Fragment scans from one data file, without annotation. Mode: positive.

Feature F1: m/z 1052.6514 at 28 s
1277.8983:80 1633.2550:83 1760.4009:82 2531.0840:100 4409.5811:89

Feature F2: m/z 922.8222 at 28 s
441.2677:100 575.3751:84 732.1362:93

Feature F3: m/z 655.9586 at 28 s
415.2533:73 459.2789:84 493.6478:60 547.3362:100 548.2421:57

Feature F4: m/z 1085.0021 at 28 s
414.2704:50 415.2603:49 441.2714:93 463.6127:47 529.3264:61 546.3523:100 716.8620:53 767.4764:63 810.5052:58 855.5206:50 879.2353:50 960.5876:70 1030.6388:88 1074.6649:79

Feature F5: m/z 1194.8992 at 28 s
421.9354:74 441.2704:100 529.4258:71 645.1753:79 823.4901:78 968.0551:81 1107.6417:82

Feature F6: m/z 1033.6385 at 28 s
441.2707:83 485.2951:86 529.3265:65 547.3358:100 678.4340:64 693.0941:63 740.4794:64 784.4977:63 898.5682:100 916.5693:82 943.5803:67 986.6081:71 1030.6594:72 1031.6238:87

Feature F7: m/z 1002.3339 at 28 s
414.2721:73 441.2764:78 485.2955:89 528.3181:85 635.3902:89 678.4269:84 784.5045:96 916.5742:99 943.5804:100

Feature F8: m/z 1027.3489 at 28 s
414.2679:42 441.2705:100 458.2972:27 459.2802:34 485.2964:49 502.3256:27 529.3280:28 547.3372:39 591.3597:29 705.4287:42 810.5228:36 899.5600:39 943.5751:51 986.6137:29

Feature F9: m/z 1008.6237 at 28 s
414.2759:70 425.7921:56 433.6078:51 436.9177:58 441.2718:93 459.2856:95 485.2953:85 498.3285:58 590.3705:71 635.9182:54 898.5620:99 899.5614:72 914.5550:100 943.5854:65

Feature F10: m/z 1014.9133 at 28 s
409.1806:70 422.6946:61 441.2645:72 458.2979:69 475.7500:67 591.0998:74 618.2108:75 722.4501:93 987.6157:100

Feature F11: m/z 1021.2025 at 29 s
438.9662:71 458.2984:73 594.4731:68 655.1133:73 810.5211:100 857.5001:76

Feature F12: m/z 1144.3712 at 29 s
441.2706:87 485.2977:100 529.3273:63 647.4350:54 661.4073:54 687.8341:53 810.5094:55 899.5609:61 1127.2666:55 1141.3776:83

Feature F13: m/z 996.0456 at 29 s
415.2531:68 441.2708:66 503.3133:74 505.3715:66 513.1206:54 529.3250:75 722.4605:76 769.3225:61 830.6139:71 898.5618:100 986.6150:68

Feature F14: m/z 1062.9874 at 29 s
414.2720:40 415.2554:54 441.2714:50 485.2994:99 502.3216:39 634.4023:37 661.3955:44 810.5092:36 811.4955:35 872.5370:36 916.5620:36 1004.6185:37 1048.6455:100 1049.6631:41

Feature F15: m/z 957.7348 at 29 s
414.2706:65 415.2561:100 441.2685:59 458.2975:93 459.2857:59 485.2958:70 503.3058:75 529.3245:90 546.3493:86 573.3505:80 810.5137:83 840.5330:67 916.5743:69 942.5892:68

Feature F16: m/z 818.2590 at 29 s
415.2566:53 441.2698:46 458.2894:33 459.2826:54 471.8261:33 503.3068:45 529.3303:34 547.3350:59 634.4059:42 635.3950:66 684.2010:34 723.4467:39 740.4598:100 767.4735:38

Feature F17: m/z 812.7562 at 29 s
415.2557:100 441.2706:74 458.2935:28 459.2833:90 485.2974:42 487.3125:30 503.3062:42 546.3505:31 547.3351:46 608.3901:35 617.3778:34 635.3907:42 679.4186:32 784.4828:29

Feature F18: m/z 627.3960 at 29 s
414.2680:14 415.2555:73 441.2716:44 459.2812:100 485.2965:22 503.3089:61 504.3170:20 524.8312:17 547.3387:58 551.6565:13 562.3419:15 564.3579:20 591.3685:53 608.3898:14

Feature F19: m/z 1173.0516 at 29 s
486.5908:83 523.7965:78 545.4781:77 1079.0745:100

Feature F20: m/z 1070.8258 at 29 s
415.2587:45 441.2701:100 458.2992:44 485.2964:93 547.3369:45 573.3471:44 617.3748:40 828.5054:37 854.5356:38 855.5261:40 898.5634:42 986.6102:37 1030.6356:40 1048.6581:49

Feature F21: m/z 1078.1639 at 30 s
415.2537:35 441.2692:63 458.2985:44 485.2966:54 529.3237:37 573.3394:37 590.3761:39 766.4845:41 810.5104:47 855.5242:100 899.5519:33 916.5673:37 960.6074:32 1075.6571:43

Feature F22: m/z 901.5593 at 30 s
415.2571:98 441.2708:100 459.2823:90 547.3423:38 635.3912:41 679.4204:47 696.4393:44 740.4628:36 784.4850:41 810.5008:38 828.5188:43 855.5263:49 873.5421:42 898.5549:37

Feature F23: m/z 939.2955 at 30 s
414.2705:58 415.2571:81 441.2717:100 459.2820:93 485.2950:70 529.3265:74 573.3533:76 591.3687:87 652.4205:60 679.4197:63 766.4810:71 811.5057:58 899.5581:62 916.5759:68

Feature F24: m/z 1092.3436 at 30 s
414.2718:86 415.2568:66 437.9539:64 439.2614:64 441.2723:82 458.3028:100 503.3114:78 505.5914:68 529.3257:71 608.4015:66 634.4042:68 855.5421:85 898.5605:89 961.6088:94

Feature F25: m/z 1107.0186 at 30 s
409.9145:32 428.8816:28 441.2721:100 459.2830:31 485.2986:38 489.9813:28 547.3370:38 767.4921:38 788.4967:32 928.5686:33 943.5930:33

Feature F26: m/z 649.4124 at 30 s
415.2543:100 441.2682:66 459.2830:66 490.9549:51 503.3080:68 547.3365:81 578.7642:52 591.3613:82 608.3823:59 635.3914:77

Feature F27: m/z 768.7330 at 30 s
408.9232:28 415.2553:100 416.2574:31 441.2723:39 460.2947:27 503.3098:96 520.3348:44 591.3585:54 608.3834:28 679.4179:33 696.4408:38 722.4552:35 723.4442:57 740.4626:45

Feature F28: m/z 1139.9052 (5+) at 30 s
397.2420:100 641.5980:60 1166.3427:71 1199.6228:76 1302.1030:67 1428.6208:74

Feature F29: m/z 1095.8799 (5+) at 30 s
376.0546:53 486.3059:52 496.7846:57 1007.4877:72 1201.1707:73 1205.0835:90 1339.7694:79 1577.9430:87 2572.0903:98 5109.5161:100

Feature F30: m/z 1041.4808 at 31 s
410.0129:39 414.2692:54 441.2712:100 502.3224:44 529.3228:71 547.3359:45 573.3542:55 591.3706:58 705.4376:60 854.5361:53 855.5302:96 943.5875:60 986.5900:49 1031.6327:67

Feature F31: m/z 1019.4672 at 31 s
415.2510:79 420.4439:69 529.3184:91 536.1395:78 573.3560:95 665.0664:77 679.4084:81 810.5045:100 855.5298:93 883.2836:77

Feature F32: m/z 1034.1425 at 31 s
426.9928:69 459.2823:52 590.3784:58 591.3568:62 617.3730:76 837.5125:51 848.1837:56 881.5318:60 899.5375:55 942.6089:53 943.0639:50 960.5937:96 1004.6181:54 1030.6334:100

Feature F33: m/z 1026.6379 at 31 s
441.2695:83 459.2821:80 485.2951:81 529.3254:100 615.1405:59 679.4207:74 766.4860:69 767.4829:73 944.5807:66 977.1630:77

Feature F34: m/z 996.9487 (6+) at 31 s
459.2827:68 553.3270:69 1351.5887:87 1356.7960:77 1702.8676:100 2576.7893:91

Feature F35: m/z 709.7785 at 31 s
408.9299:92 510.1233:100 572.7372:98 648.5579:96

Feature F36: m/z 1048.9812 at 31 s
415.2575:83 485.3038:100 538.6655:96 696.4353:83 878.3796:93 1007.6203:91

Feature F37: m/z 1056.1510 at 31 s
406.9512:58 414.2682:72 419.7172:62 441.2723:100 448.9734:79 564.3630:89 617.3724:75 652.0528:69 989.3595:80

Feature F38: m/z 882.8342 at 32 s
700.4404:100

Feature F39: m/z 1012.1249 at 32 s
405.0112:100 484.9733:36 524.7509:28 548.8699:32 576.2322:35 657.4189:30 809.0179:59 978.3011:28

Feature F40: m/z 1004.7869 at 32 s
506.8568:96 654.9197:100

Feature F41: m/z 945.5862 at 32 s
426.9863:93 441.2737:87 544.9700:100 615.4119:75 673.2889:96 943.5913:98

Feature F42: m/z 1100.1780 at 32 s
471.0245:76 548.7564:100 879.6632:96

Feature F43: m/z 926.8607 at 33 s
883.7026:99 899.5306:100 924.1859:93

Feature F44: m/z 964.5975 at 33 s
713.1111:100 938.6863:97

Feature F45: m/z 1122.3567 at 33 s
590.6616:72 768.2962:66 781.2230:100 821.4138:81

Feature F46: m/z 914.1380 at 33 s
458.2860:82 559.2925:76 574.1928:89 661.4283:100

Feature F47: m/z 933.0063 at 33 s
416.6917:83 504.4302:96 549.6520:100 605.9062:94 635.2921:91

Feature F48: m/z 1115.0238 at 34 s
527.6377:76 653.0610:72 840.5899:100 916.0789:93

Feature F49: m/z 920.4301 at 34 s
433.5633:100 802.6727:96

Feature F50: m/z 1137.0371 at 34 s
444.6966:77 520.9855:79 550.0553:79 689.5991:84 872.6793:100

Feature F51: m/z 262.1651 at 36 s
85.0285:26 134.0191:95 135.9771:5 145.0497:18 149.8888:3 221.0191:41 262.1651:100

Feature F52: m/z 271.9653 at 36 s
214.0064:100 271.9649:17

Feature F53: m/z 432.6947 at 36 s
90.9769:8 104.1071:26 158.9641:11 176.0410:10 191.0406:7 198.9746:9 221.0185:24 226.9517:13 227.9551:6 228.9565:8 242.0024:2 280.0923:100 374.0374:70 375.0404:24

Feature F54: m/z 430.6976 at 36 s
90.9767:41 158.9642:65 226.9516:100

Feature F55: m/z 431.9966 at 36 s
90.9767:17 91.9803:2 158.9644:22 159.9671:9 160.0348:2 168.9654:2 226.9519:24 227.9548:24 228.0394:14 296.0262:12 374.0371:100

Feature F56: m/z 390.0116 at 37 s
57.9362:2 74.9706:2 104.1066:2 116.0402:2 133.1139:2 191.8576:2 206.0548:3 207.2379:2 254.8999:10 390.0110:100

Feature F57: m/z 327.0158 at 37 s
106.9510:3 122.9248:20 180.9044:6 191.0406:100 191.0775:2

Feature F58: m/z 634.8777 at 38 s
96.8891:16 99.0276:17 125.1389:18 181.8027:18 226.9523:100 245.1936:22 549.0893:22

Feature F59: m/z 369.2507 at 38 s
84.0807:2 96.9220:21 106.9508:2 164.9307:5 174.9384:1 191.0398:1 205.1754:1 232.8970:2 240.9840:1 241.1551:5 254.8984:2 333.3124:1 339.8859:1 369.2499:100

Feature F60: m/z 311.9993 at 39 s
86.0966:4 164.9301:10 168.9639:19 176.0092:4 176.0288:4 176.0424:9 176.0657:17 184.9379:81 214.0069:3 228.0375:27 244.0114:100 252.9248:3 311.9984:4

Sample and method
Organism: Homo sapiens
MS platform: Thermo Q Exactive Orbitrap
Run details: strain: LNCaP AI; material: LNCaP AI cells; extract: butanol-methanol (1:1); method: positive polarity, reversed-phase C18; chromatography: Reversed phase; Acquity CSH C18 (100 x 2.1mm, 1.7um)
Dataset: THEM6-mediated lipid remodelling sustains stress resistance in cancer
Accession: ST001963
